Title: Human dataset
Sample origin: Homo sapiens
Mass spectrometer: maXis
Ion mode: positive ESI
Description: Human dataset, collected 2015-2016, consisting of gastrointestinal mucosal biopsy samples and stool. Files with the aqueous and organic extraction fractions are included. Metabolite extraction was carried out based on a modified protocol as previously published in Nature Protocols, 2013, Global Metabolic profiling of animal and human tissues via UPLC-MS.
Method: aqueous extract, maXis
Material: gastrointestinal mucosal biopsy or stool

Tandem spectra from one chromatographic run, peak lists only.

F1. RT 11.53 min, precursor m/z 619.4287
peak_list:
  355.187: 1.000
  337.177: 0.886
  539.998: 0.341
  335.162: 0.213
  356.190: 0.197
  477.982: 0.160
  338.180: 0.158
  336.170: 0.151
  238.060: 0.102
  558.008: 0.097
  475.986: 0.085
  252.075: 0.081
  393.964: 0.079
  331.948: 0.071
  455.979: 0.069
  354.187: 0.069
  353.179: 0.061
  413.971: 0.061
  415.967: 0.054
  251.069: 0.051
  334.153: 0.047
  269.079: 0.038

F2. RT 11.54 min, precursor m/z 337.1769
peak_list:
  335.160: 1.000
  251.070: 0.477
  333.148: 0.469
  237.054: 0.425
  337.176: 0.384
  151.021: 0.337
  269.079: 0.309
  167.009: 0.307
  181.048: 0.307
  129.967: 0.305
  191.053: 0.302
  265.082: 0.291
  140.997: 0.285
  155.010: 0.281
  134.989: 0.274
  331.128: 0.268
  169.013: 0.253
  149.000: 0.248
  321.204: 0.248
  170.994: 0.242
  198.996: 0.240
  238.058: 0.238

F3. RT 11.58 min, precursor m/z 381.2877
peak_list:
  185.006: 1.000
  170.991: 0.903
  336.160: 0.818
  189.001: 0.731
  356.187: 0.720
  338.177: 0.520
  198.997: 0.439
  130.997: 0.433
  153.015: 0.402
  199.021: 0.394
  187.001: 0.386
  184.981: 0.360
  181.047: 0.348
  174.986: 0.334
  172.985: 0.332
  142.995: 0.331
  167.031: 0.288
  203.016: 0.284
  355.182: 0.257
  339.176: 0.244
  190.996: 0.237
  334.144: 0.225

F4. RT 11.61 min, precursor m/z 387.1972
peak_list:
  387.197: 1.000
  201.033: 0.392
  189.002: 0.389
  146.988: 0.375
  385.180: 0.370
  383.161: 0.354
  223.037: 0.313
  161.004: 0.277
  134.991: 0.256
  164.996: 0.255
  217.029: 0.254
  149.005: 0.220
  174.988: 0.205
  140.997: 0.195
  176.998: 0.194
  337.157: 0.190
  175.018: 0.189
  128.960: 0.183
  138.981: 0.182
  179.015: 0.171
  185.004: 0.170
  180.992: 0.169

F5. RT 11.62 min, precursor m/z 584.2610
peak_list:
  299.138: 1.000
  286.130: 0.337
  300.141: 0.223
  584.259: 0.075
  227.117: 0.072
  287.134: 0.046
  271.107: 0.038
  297.121: 0.037
  211.086: 0.034
  301.149: 0.032
  269.104: 0.030
  569.233: 0.030
  271.143: 0.026
  213.104: 0.026
  284.115: 0.023
  511.229: 0.023
  224.106: 0.022

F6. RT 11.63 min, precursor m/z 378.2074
peak_list:
  355.192: 1.000
  337.181: 0.941
  335.166: 0.813
  353.178: 0.377
  333.151: 0.289
  338.182: 0.218
  356.194: 0.160
  336.171: 0.149
  165.034: 0.146
  174.991: 0.139
  170.995: 0.135
  185.010: 0.132
  238.064: 0.115
  151.020: 0.110
  140.998: 0.108
  237.055: 0.107
  146.989: 0.102
  255.069: 0.100
  168.993: 0.099
  199.023: 0.093
  131.000: 0.092
  157.015: 0.092

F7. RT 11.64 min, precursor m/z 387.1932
peak_list:
  387.192: 1.000
  146.987: 0.413
  385.177: 0.333
  189.003: 0.208
  210.031: 0.199
  174.986: 0.198
  164.997: 0.193
  227.047: 0.191
  383.160: 0.189
  151.989: 0.186
  161.002: 0.186
  213.030: 0.176
  239.045: 0.176
  149.002: 0.173
  255.072: 0.171
  150.980: 0.166
  209.021: 0.163
  201.035: 0.157
  199.019: 0.155
  166.006: 0.150
  170.991: 0.147
  189.034: 0.140

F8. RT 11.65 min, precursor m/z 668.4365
peak_list:
  387.193: 1.000
  388.195: 0.274
  622.021: 0.158
  386.185: 0.141
  385.191: 0.088
  224.043: 0.083
  210.033: 0.079
  275.069: 0.078
  389.192: 0.068
  241.061: 0.058
  196.016: 0.054
  230.069: 0.052
  270.072: 0.051
  239.053: 0.048
  242.072: 0.048
  368.177: 0.048
  227.032: 0.041
  337.175: 0.040
  387.265: 0.039
  236.044: 0.037
  384.176: 0.037
  291.062: 0.035

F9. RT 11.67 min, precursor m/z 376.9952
peak_list:
  335.159: 1.000
  337.176: 0.910
  355.185: 0.786
  353.171: 0.452
  333.146: 0.320
  336.163: 0.200
  331.129: 0.172
  165.031: 0.152
  115.955: 0.134
  243.063: 0.133
  265.081: 0.129
  338.178: 0.125
  356.187: 0.114
  257.080: 0.110
  151.017: 0.108
  140.995: 0.097
  144.989: 0.095
  307.127: 0.094
  179.047: 0.090
  168.991: 0.089
  189.032: 0.089
  253.081: 0.089

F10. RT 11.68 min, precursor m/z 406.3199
peak_list:
  343.185: 1.000
  341.170: 0.608
  323.163: 0.525
  321.145: 0.484
  361.195: 0.454
  325.177: 0.437
  324.158: 0.351
  339.155: 0.337
  307.127: 0.302
  327.168: 0.289
  344.193: 0.274
  173.009: 0.228
  339.217: 0.215
  322.150: 0.203
  283.128: 0.191
  299.124: 0.191
  267.088: 0.172
  319.139: 0.163
  152.995: 0.162
  189.001: 0.159
  156.977: 0.157
  211.032: 0.157

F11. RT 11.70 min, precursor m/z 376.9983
peak_list:
  355.190: 1.000
  337.179: 0.895
  335.163: 0.783
  356.192: 0.312
  336.167: 0.265
  353.174: 0.237
  351.171: 0.211
  333.148: 0.202
  331.137: 0.184
  341.170: 0.179
  129.966: 0.178
  115.958: 0.176
  257.080: 0.174
  146.986: 0.168
  338.182: 0.167
  165.035: 0.166
  168.991: 0.166
  170.992: 0.160
  253.081: 0.160
  153.021: 0.158
  237.051: 0.151
  241.065: 0.146

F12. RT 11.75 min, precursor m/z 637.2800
peak_list:
  581.218: 1.000
  337.009: 0.454
  525.158: 0.385
  393.073: 0.280
  637.280: 0.261
  582.223: 0.254
  355.177: 0.093
  526.163: 0.089
  295.099: 0.081
  469.091: 0.064
  283.100: 0.057
  581.295: 0.057
  338.012: 0.055
  155.979: 0.049
  163.006: 0.048
  353.180: 0.048
  147.108: 0.047
  353.049: 0.046
  239.037: 0.044
  264.055: 0.044
  413.039: 0.043
  311.274: 0.042
